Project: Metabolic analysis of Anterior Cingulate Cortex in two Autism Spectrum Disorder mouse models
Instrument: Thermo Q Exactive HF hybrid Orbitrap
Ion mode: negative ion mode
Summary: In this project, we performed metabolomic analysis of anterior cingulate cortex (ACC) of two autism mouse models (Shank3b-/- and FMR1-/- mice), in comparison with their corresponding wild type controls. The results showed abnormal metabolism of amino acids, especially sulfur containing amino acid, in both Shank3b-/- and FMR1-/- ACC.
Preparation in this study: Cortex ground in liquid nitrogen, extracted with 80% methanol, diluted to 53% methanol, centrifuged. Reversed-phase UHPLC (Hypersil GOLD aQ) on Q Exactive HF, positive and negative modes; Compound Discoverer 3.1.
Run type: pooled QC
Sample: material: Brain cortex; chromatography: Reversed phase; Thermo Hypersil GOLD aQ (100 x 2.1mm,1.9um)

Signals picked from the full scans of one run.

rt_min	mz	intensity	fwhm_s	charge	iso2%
0.40	583.972	9.0e4	10	-	-
0.52	882.777	2.2e5	2	-	-
0.53	972.745	2.9e5	1	-	-
0.53	554.853	2.8e5	1	-	-
0.53	708.833	2.8e5	1	1	64
0.53	555.850	2.8e5	1	1	-
0.53	515.858	2.8e5	1	-	-
0.53	929.804	2.7e5	1	-	-
0.53	558.907	2.7e5	1	-	-
0.53	516.856	2.6e5	1	-	-
0.53	706.840	2.6e5	1	-	-
0.53	692.819	2.6e5	1	1	46
0.53	962.717	2.5e5	1	1	-
0.53	681.781	2.5e5	1	-	-
0.53	682.780	2.5e5	1	1	43
0.53	873.708	2.5e5	1	-	-
0.53	874.706	2.5e5	1	1	42
0.53	633.835	2.5e5	1	-	-
0.53	772.780	2.5e5	1	1	-
0.53	731.813	2.4e5	1	1	33
0.53	900.700	2.4e5	1	-	-
0.53	781.764	2.4e5	1	-	-
0.53	517.855	2.3e5	1	-	-
0.53	822.778	2.3e5	1	-	-
0.53	872.706	2.3e5	1	-	-
0.53	703.819	2.2e5	1	1	42
0.53	755.837	2.2e5	1	-	-
0.53	680.783	2.2e5	1	-	-
0.53	560.865	2.1e5	1	-	-
0.53	809.798	2.0e5	1	-	-
0.53	553.854	2.0e5	1	-	-
0.53	759.761	2.0e5	1	1	-
0.53	726.843	2.0e5	1	-	-
0.53	811.756	1.9e5	1	-	-
0.53	830.767	1.9e5	1	1	-
0.53	880.780	1.9e5	1	-	-
0.53	702.820	1.9e5	1	-	-
0.53	607.800	1.9e5	1	-	-
0.53	730.816	1.9e5	1	-	-
0.53	881.778	1.8e5	1	-	-
